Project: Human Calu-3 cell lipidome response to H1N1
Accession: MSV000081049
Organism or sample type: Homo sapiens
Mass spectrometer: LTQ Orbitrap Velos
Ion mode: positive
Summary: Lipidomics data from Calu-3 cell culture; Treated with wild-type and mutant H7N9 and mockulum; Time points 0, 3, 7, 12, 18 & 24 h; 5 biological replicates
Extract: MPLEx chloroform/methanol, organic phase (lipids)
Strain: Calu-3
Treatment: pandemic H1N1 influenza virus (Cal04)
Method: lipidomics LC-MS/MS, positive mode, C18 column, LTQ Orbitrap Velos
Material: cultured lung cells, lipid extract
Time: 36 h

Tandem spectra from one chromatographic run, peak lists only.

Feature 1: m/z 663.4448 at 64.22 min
93.0687 4
95.0844 24
96.0876 6
97.0999 10
98.1035 3
107.0842 4
109.0998 14
110.1033 3
111.1152 5
121.0996 9
122.1024 3
123.1153 6
124.1184 2
135.1151 9
136.1189 2
137.1307 2
149.1303 3
265.2474 2
383.1357 11
439.1971 42
495.2588 100
551.3204 16

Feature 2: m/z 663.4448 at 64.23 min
265.2383 2
266.1757 2
551.3434 14
607.3818 100
608.0707 3
644.7045 2
645.7221 3

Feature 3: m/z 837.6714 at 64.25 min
146.9796 14
184.0707 2
614.6137 2
632.6241 2
654.6061 100
778.5974 42

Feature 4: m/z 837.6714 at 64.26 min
654.7015 4
778.6814 100
779.7810 1

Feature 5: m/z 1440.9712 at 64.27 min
481.2914 45
567.4177 23
718.6621 29
720.7574 71
800.0521 28
825.5857 22
862.6436 22
864.7653 21
880.5306 24
904.9237 34
1240.1350 38
1299.6570 47
1335.4270 23
1344.7548 48
1350.3423 25
1368.4987 30
1380.5413 22
1382.2025 27
1390.0059 26
1397.0419 40
1405.1943 51
1423.1893 100

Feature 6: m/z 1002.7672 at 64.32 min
310.3623 3
330.0867 3
341.1982 3
426.1052 6
544.8177 3
575.5269 3
626.5640 3
642.4596 3
660.7786 24
678.7797 5
681.6724 6
694.1632 5
721.7026 4
822.7410 6
926.9446 3
940.8683 3
942.7704 12
943.7009 5
966.8252 5
968.7352 3
984.8130 100
985.7938 6

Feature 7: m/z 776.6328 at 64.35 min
184.0125 100
184.9871 30
185.9783 12
390.2457 1
392.2743 5
591.5790 24
635.5671 14
652.5796 4
758.6549 2
759.6779 2

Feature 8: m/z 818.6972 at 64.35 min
104.1056 1
124.9980 3
184.0706 100
185.0741 28
186.0749 17
187.0785 2

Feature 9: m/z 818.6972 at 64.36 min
183.9602 100
184.9789 29
185.9850 20
187.0942 2
464.3858 1
524.0017 2
550.3773 1
552.3556 1
561.6339 1
633.6593 15
676.6267 1
677.6060 1
705.6473 1
759.5898 26
760.5978 1
788.5214 2
800.0880 2
800.7388 33
801.6859 3
810.1305 1

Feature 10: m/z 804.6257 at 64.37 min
184.0512 12
185.0446 4
186.0703 2
491.4568 1
520.4832 1
619.7064 4
661.9851 6
662.7515 11
663.6453 100
680.6823 16
722.9052 2
745.7743 1
761.6057 2
786.7899 4

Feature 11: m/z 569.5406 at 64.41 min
111.9230 4
152.0922 6
154.9080 12
161.0812 3
169.1370 7
182.9908 6
277.1165 6
290.1516 8
339.7487 7
340.9342 7
390.4815 4
416.1785 4
440.3354 3
450.8950 6
459.3250 10
462.8495 3
471.5695 3
487.0423 12
490.1563 3
491.3485 3
563.5255 3
569.5333 100

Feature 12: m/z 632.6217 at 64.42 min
95.0844 2
97.1000 2
109.0998 2
111.1154 1
123.1152 1
135.1151 1
262.2491 2
263.2526 2
264.2545 1
266.2805 11
284.2908 10
285.2941 1
331.3314 1
349.3421 1
366.3682 2
614.6146 7
615.6186 1
632.6243 100

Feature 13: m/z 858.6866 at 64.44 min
183.9380 69
359.0796 25
542.3406 15
573.7507 27
599.0106 19
618.7137 30
639.6989 18
664.8225 27
674.6240 17
675.7826 20
688.4520 21
735.6350 72
785.6722 16
799.6156 24
800.8083 18
811.9078 20
815.6017 99
822.0623 13
829.1140 29
838.8552 38
840.7844 100
849.9596 29

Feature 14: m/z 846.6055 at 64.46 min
184.1609 15
423.0662 11
462.2836 13
530.4105 25
531.6090 28
563.3423 16
574.5388 16
591.1681 36
595.3483 23
632.6799 17
662.5865 11
723.6505 15
748.6200 11
787.5261 100
803.6528 28
804.7191 16
816.6447 25
817.8391 35
827.9266 16
828.6699 51
837.7985 55
838.5957 17

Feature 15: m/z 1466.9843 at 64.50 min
718.7373 28
720.8187 34
732.6224 27
735.9311 30
746.6605 88
747.7771 70
748.6945 100
760.2221 35
775.2543 60
848.6782 42
853.3866 34
865.0225 30
895.4783 64
902.6443 55
906.6564 30
929.8490 60
1124.6982 29
1279.0853 60
1309.1799 28
1407.3445 92
1434.9001 31
1449.1997 40

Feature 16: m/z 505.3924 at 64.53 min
130.9118 11
147.0353 27
181.1484 17
321.1388 47
335.0581 37
386.9448 17
391.8218 26
415.2614 20
423.9063 13
434.3582 51
435.3945 13
446.2549 24
457.3904 15
469.4484 81
487.6624 100
501.5981 15

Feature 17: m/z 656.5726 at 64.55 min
95.0843 28
97.1000 8
109.0997 27
111.1149 3
123.1151 10
127.1101 11
137.1305 5
155.1408 7
183.1716 19
211.2024 6
239.2336 4
262.2481 9
264.2643 12
282.2737 2
290.2817 5
292.2955 8
383.3103 46
411.3410 59
439.3718 100
467.4023 32
495.4331 48
638.6177 3

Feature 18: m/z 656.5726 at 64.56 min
262.3199 1
290.3156 1
292.3114 1
369.3711 2
383.3199 48
411.3822 58
412.1583 1
439.4340 100
467.4589 45
495.4901 78
496.3668 1
546.5507 1
596.4457 2
621.7939 1
626.6404 1
638.6400 15
639.5941 3

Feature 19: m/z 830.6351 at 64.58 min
183.9893 38
185.1056 3
186.0140 1
645.5749 6
687.6282 7
688.7875 7
689.6877 100
690.7526 1
771.6617 4
787.5726 3
812.5522 13
813.4241 2

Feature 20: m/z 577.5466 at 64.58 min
93.0687 11
95.0843 60
97.0637 2
97.0999 100
99.0792 2
107.0839 10
109.0997 43
111.0792 3
111.1153 37
112.0747 3
121.0995 24
123.1153 17
125.1310 6
133.0837 2
135.1148 22
137.1305 6
149.1304 8
151.1462 5
163.1460 4
177.1599 3
247.2395 3
265.2482 5

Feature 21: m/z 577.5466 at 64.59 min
123.0417 19
137.1418 41
138.0198 31
164.2066 16
192.2205 15
221.1759 29
223.2668 15
239.2199 55
247.1231 18
265.3247 100
267.2650 22
297.2945 28
303.2239 16
321.3542 25
341.3267 30
454.3881 20
483.4768 19
533.2242 27
536.5600 33
558.4370 25
559.5498 100
562.1266 21

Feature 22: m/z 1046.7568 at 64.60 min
421.2911 7
527.1782 13
530.4384 9
541.3344 11
583.5286 16
637.2731 13
771.0627 9
795.5022 8
816.7996 16
826.6996 7
855.2289 23
859.1785 12
866.7993 6
888.9774 9
915.9103 9
923.9728 11
960.7721 7
987.7809 100
988.7069 8
1000.4924 14
1028.0498 12
1038.4125 11

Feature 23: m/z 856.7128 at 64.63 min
184.0043 44
432.4756 3
470.4389 3
496.5459 4
536.7780 3
543.5181 3
549.2866 3
575.5328 4
592.5819 4
640.9020 4
650.7961 5
713.6597 3
715.6952 15
727.8453 3
750.6956 4
796.7365 5
797.8285 19
813.7224 46
821.1595 6
838.6943 100
839.6572 26
841.3219 3

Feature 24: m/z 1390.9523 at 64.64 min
328.0974 37
436.4345 33
453.4101 43
736.7293 45
903.8781 31
947.8267 33
1017.8916 35
1019.6404 31
1048.6864 27
1096.0598 49
1119.5658 27
1136.4976 29
1169.7769 29
1225.4822 27
1304.8374 31
1326.2452 31
1330.1351 35
1330.9696 28
1343.9530 31
1346.4955 45
1372.1764 69
1373.1853 100

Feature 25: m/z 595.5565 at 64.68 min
155.1211 24
169.1179 16
173.0523 16
239.2970 30
315.0214 17
342.9955 20
348.7681 16
391.4025 48
401.0821 65
407.1749 16
423.1826 35
441.3557 21
442.6711 18
469.2604 76
498.8459 19
538.1332 23
541.4626 68
543.7599 52
567.3818 41
568.5956 45
577.9598 100
578.5966 22

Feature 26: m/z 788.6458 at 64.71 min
147.1764 3
184.0361 100
190.7860 2
261.0318 3
353.2549 3
412.4911 3
420.2646 2
456.2697 2
505.2980 3
569.6216 1
574.5604 6
597.3662 1
605.2873 2
608.8848 1
629.9939 2
647.6600 2
685.7010 2
729.2588 4
752.0265 3
753.1960 3
779.3580 2
787.0344 2

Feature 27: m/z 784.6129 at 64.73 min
183.9057 41
288.2205 5
329.3352 4
391.2754 4
395.1630 5
471.3708 4
479.8803 7
482.5411 9
488.2317 10
500.8022 12
505.9976 5
521.3447 4
526.3105 11
530.4234 13
599.7733 7
601.5750 20
636.1180 5
643.6261 6
699.8378 9
725.6338 100
761.2971 10
766.8416 18

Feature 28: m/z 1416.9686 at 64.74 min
519.6864 42
591.7549 61
740.6024 42
778.8440 40
798.8746 48
810.4532 41
856.4546 49
1014.6542 69
1021.9502 59
1074.6381 55
1162.7592 43
1228.3491 40
1330.0897 100
1342.6147 47
1356.9456 82
1364.2505 41
1381.9048 42
1398.4025 40
1399.0823 53
1400.0040 42
1410.1774 44
1411.0210 62

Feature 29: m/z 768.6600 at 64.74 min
95.0845 3
97.1002 2
109.0998 6
124.9977 2
146.9797 15
155.1041 2
164.0064 2
184.0707 100
467.3666 7
495.3969 7
563.5325 7
579.5287 5
585.5128 4
605.5424 1
627.5205 1
709.5045 10

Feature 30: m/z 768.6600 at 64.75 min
184.0250 10
292.1310 5
293.1510 4
295.3553 2
333.3347 3
342.3503 2
347.0204 2
467.6933 12
478.8809 3
495.5246 5
498.1991 2
563.8332 3
575.0255 3
585.6153 5
622.8727 3
644.7625 2
688.6896 2
709.5126 100
710.4296 5
725.6774 2
740.5165 2
741.5165 3

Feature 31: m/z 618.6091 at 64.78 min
95.0844 1
121.0994 1
250.2494 3
252.2651 16
264.2647 100
278.2803 3
282.2750 20
354.3678 2
600.6004 1
618.6075 1

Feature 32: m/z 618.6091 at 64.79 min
250.1977 2
252.2465 3
264.2365 72
278.2502 2
282.2428 7
354.4012 5
588.6609 17
600.6368 100
601.4713 2
618.6082 6

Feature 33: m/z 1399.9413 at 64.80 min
390.0931 31
453.1066 24
552.2721 30
573.4449 57
597.5394 24
798.7064 34
823.8041 30
824.4296 34
825.1165 27
825.8838 19
830.6765 20
834.5652 19
838.5516 19
850.7721 35
879.3914 26
1026.1051 25
1055.0701 25
1128.2034 35
1345.8998 18
1356.0170 35
1381.7454 100
1382.7910 62

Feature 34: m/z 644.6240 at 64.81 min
95.0843 1
121.0995 1
250.2494 2
252.2650 12
264.2647 100
266.2804 4
278.2802 36
282.2750 19
296.2906 6
626.6147 2

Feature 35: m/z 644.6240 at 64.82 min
250.1308 1
264.2265 46
266.2111 1
278.2286 15
282.2664 4
296.2338 1
366.2849 1
380.3782 2
422.4005 2
459.3346 1
614.6765 17
626.6491 100
627.5886 3
644.6233 11

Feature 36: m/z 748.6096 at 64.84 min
184.0695 100
185.0783 8
214.0075 2
215.7466 3
325.1702 5
361.9122 2
380.0515 2
429.2058 2
433.4468 3
510.5222 7
511.3036 4
519.7949 4
526.5699 2
553.5313 3
565.5485 11
580.0129 2
625.8191 2
648.8096 2
691.8776 4
705.6978 4
720.6151 3
730.2489 2

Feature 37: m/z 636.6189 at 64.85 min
184.0470 7
309.2163 16
383.0947 6
394.4079 9
399.3928 6
440.8519 7
504.1263 7
531.5668 9
576.3618 11
578.4014 42
580.3971 15
581.3350 74
582.1592 16
583.1939 14
596.2854 6
600.4207 8
601.2976 12
610.2892 11
618.6703 100
619.5393 48
620.2947 8
628.4858 12

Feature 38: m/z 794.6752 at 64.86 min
95.0843 5
97.0998 3
104.1054 1
109.0997 14
111.1155 2
119.0840 1
120.9645 2
121.0995 2
123.1150 2
124.9979 5
135.1150 2
146.9797 12
155.1046 3
164.0058 1
184.0706 100
252.2649 1
264.2646 12
265.2493 1
307.2945 2
493.3808 3
495.3989 3
605.5429 2

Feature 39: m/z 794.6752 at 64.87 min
184.1031 10
264.2904 25
365.4484 2
368.3902 5
470.1724 2
493.4189 89
495.4922 52
586.4642 2
602.7355 5
605.6904 32
611.5972 4
614.7405 56
616.7837 9
632.6975 21
670.7812 2
734.6439 1
735.6940 100
751.5808 13
760.7745 3
764.5574 6
769.0654 2
777.8701 8

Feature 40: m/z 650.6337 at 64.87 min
95.0843 5
97.0999 3
109.0997 4
111.1152 2
123.1152 2
252.2652 2
253.2679 2
254.2825 2
264.2646 12
265.2677 6
266.2805 30
282.2751 13
284.2907 52
300.2853 6
302.3010 19
310.3059 3
349.3410 2
366.3680 3
368.3837 6
614.6138 8
632.6245 100
650.6346 12

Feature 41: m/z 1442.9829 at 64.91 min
790.9417 18
838.8096 20
843.5845 30
849.5712 37
851.6141 23
869.4972 100
871.4005 59
879.6017 37
889.5220 19
897.5914 25
1029.6849 25
1037.8627 20
1039.3660 19
1061.1398 21
1158.9774 22
1161.2231 29
1257.4858 26
1344.0537 22
1346.2268 21
1385.1858 30
1424.1321 32
1425.2484 67

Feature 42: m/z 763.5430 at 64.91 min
184.1461 100
185.0584 4
337.8025 9
355.3849 4
472.2172 6
477.4381 9
478.3396 22
481.3186 9
493.2699 5
539.3616 7
567.3292 6
577.4673 11
579.6845 14
617.8079 88
622.6015 8
639.6868 90
651.3534 8
662.5349 7
665.4515 4
735.0881 8
744.8663 6
745.7195 34

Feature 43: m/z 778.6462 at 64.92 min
104.1058 1
124.9983 2
146.9798 9
184.0708 100
185.0744 25
186.0750 10
614.6137 2
632.6260 1
654.6069 51

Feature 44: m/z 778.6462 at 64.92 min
183.9855 21
185.0125 6
186.0595 2
392.3408 2
551.6219 2
567.6082 1
632.6929 1
654.6584 100
655.6803 2
735.6506 2
760.7242 1

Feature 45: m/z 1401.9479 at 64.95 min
416.4897 59
694.0690 40
711.4487 47
716.5741 90
810.0474 58
824.8538 47
903.7196 100
907.8005 56
929.4703 56
1048.2448 48
1061.2648 88
1085.2587 44
1103.6136 54
1179.9659 39
1226.1786 47
1298.2328 52
1310.1937 71
1341.2043 40
1346.6503 54
1383.1517 57
1384.2042 91
1385.0160 64

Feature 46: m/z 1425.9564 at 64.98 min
542.5420 31
666.7050 30
753.4843 31
822.8059 45
823.5398 33
824.4498 31
825.6255 21
848.5669 50
849.3507 79
850.7582 100
851.6313 65
860.6647 47
877.6998 44
878.6355 95
967.7797 33
983.8147 35
1082.8020 22
1208.6744 21
1339.0040 35
1358.2043 85
1384.4712 56
1408.3783 62

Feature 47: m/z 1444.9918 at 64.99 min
575.5497 33
601.7203 41
825.6846 42
826.6195 37
843.5974 69
844.5811 80
851.5516 33
852.5125 82
853.6597 97
854.5787 38
869.6927 37
870.4014 24
871.4672 100
872.5388 46
880.2572 23
897.6382 75
898.6672 52
965.8445 27
1386.1060 31
1396.0897 23
1427.1793 63
1427.8312 37

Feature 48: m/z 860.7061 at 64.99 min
184.0209 46
490.3749 28
532.0060 28
544.3577 28
576.5957 20
622.5865 37
653.7250 24
657.6607 28
676.4250 68
677.5736 24
697.7629 20
737.7766 37
773.6152 20
777.7837 35
800.6761 100
801.6714 39
802.8250 24
817.6355 62
830.7334 37
842.8315 33
843.6558 26
851.3899 40

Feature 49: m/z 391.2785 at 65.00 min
114.0221 13
117.0233 19
125.0484 25
135.1366 16
142.9988 25
149.0028 35
151.0742 40
152.8639 18
165.0573 65
187.1270 53
198.8788 26
204.0868 18
249.0753 27
250.2523 48
252.1024 27
279.0634 44
303.2133 13
315.3130 57
350.1549 49
373.2011 100
374.3127 39
376.1649 50

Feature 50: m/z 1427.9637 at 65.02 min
694.0267 32
745.5016 29
773.6898 31
799.7186 30
825.6827 37
837.7976 43
851.5822 40
929.8160 32
965.7107 25
988.4481 26
1063.8552 43
1068.0681 29
1089.6385 30
1217.0652 41
1236.6228 53
1241.3983 27
1277.6761 30
1366.9849 27
1381.8801 33
1383.8127 32
1409.2592 67
1410.2579 100

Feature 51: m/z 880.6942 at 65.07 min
184.0044 73
185.0658 23
262.1256 6
451.2873 9
495.3982 8
496.5221 9
509.2711 6
576.6120 5
601.6752 5
616.5023 5
661.5149 5
695.6704 4
697.5530 38
698.9594 7
718.3118 8
739.6588 8
821.7653 100
822.8098 6
837.6451 10
850.0244 9
862.5786 22
863.3772 6

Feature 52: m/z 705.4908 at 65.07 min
124.9980 2
184.0706 56
185.0741 3
327.0734 100
453.2123 85
579.3514 49
705.4908 13

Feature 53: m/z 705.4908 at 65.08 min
184.0355 1
327.1433 1
453.2377 11
579.3947 100
580.3995 2

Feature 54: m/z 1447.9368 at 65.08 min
93.0686 1
95.0844 7
97.1000 2
107.0840 2
109.0998 4
121.0995 3
123.1152 3
135.1148 4
149.1299 2
176.9895 4
195.0002 2
237.2173 2
256.9549 11
263.2326 4
265.2483 3
274.9651 100
573.4794 29
575.4948 15
599.4944 13
601.5100 27
611.2256 2
847.4317 1

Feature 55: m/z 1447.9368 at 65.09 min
573.5228 36
575.5381 19
599.5463 18
600.7584 1
601.5629 31
829.4840 4
831.5480 2
845.5964 1
847.4989 99
849.4744 53
855.5082 3
857.5490 4
872.2605 1
873.5153 59
875.5050 100
876.5490 2
877.6172 1

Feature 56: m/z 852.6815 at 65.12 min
184.0011 100
425.5019 3
485.1883 2
558.6104 2
568.5197 3
592.5971 1
669.7375 3
689.7787 2
690.8521 2
710.4803 2
711.7692 29
712.6903 2
729.7517 2
754.7971 2
792.6805 16
793.6217 89
809.6736 8
824.7981 4
825.6954 4
834.9023 6
843.2104 8
844.1353 2

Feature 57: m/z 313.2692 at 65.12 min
95.0843 21
97.0999 5
101.0582 1
103.0740 3
109.0998 13
111.1153 1
117.0895 2
123.1153 7
125.1308 1
137.1305 3
139.1096 1
149.1303 1
151.1464 1
159.1367 1
165.1619 1
173.1510 1
187.1663 1
201.1824 1
221.2220 1
239.2333 5
257.2438 17
313.2693 100

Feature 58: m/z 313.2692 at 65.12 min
67.0768 3
71.0741 6
81.0759 10
83.0712 11
85.0871 6
95.1264 17
97.1118 11
109.0866 23
117.0082 2
123.0532 14
125.1051 7
137.0577 10
139.1701 5
151.1285 11
165.0690 7
179.2018 2
201.1982 4
205.0468 2
221.2587 15
239.1778 91
257.2326 100
295.2220 9

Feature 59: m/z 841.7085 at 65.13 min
184.0856 16
184.9736 6
462.4720 13
531.8145 8
533.1252 11
559.3306 8
587.6629 18
619.7262 10
632.8956 7
641.5419 9
657.8192 8
695.9822 7
709.7285 10
717.7142 45
721.2236 7
782.0925 35
782.8491 100
802.9647 5
806.2347 6
822.6920 6
823.7374 23
832.4028 15

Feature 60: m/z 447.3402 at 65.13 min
141.1413 27
163.0833 5
200.9887 8
204.9798 7
262.2612 20
289.3016 13
340.1122 4
349.2382 29
413.8246 6
429.3686 100
430.2101 19
431.3135 23
437.1307 22

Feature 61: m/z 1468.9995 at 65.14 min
573.4708 12
575.3098 5
599.5565 13
601.6323 9
722.7637 3
749.7207 6
851.4420 45
853.4652 26
869.5007 100
870.4803 5
871.5133 54
877.4465 24
879.5646 41
895.5983 26
896.9156 10
897.5750 74
898.3872 3
899.6776 4
1189.7965 8
1451.1843 4
1452.3202 15
1455.0359 5

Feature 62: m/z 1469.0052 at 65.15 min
620.3582 37
720.6798 30
721.5710 49
748.8036 71
749.6364 55
851.4847 80
853.4603 65
866.9434 38
869.6097 100
871.4969 57
877.4379 42
895.5078 81
907.7693 30
1161.6829 99
1187.5927 32
1215.7065 44
1341.2739 32
1401.1520 31
1405.4048 60
1411.0486 59
1424.8962 33
1436.5864 42

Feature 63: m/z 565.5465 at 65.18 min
95.0843 82
97.0999 46
99.1156 23
109.0998 61
111.1154 16
113.1310 18
123.1153 31
125.1311 9
127.1465 11
137.1307 18
151.1465 9
155.1779 7
221.2227 6
239.2332 46
257.2438 21
282.2749 35
297.2742 39
299.3024 9
309.3231 5
310.3058 32
327.3322 9
565.5478 100
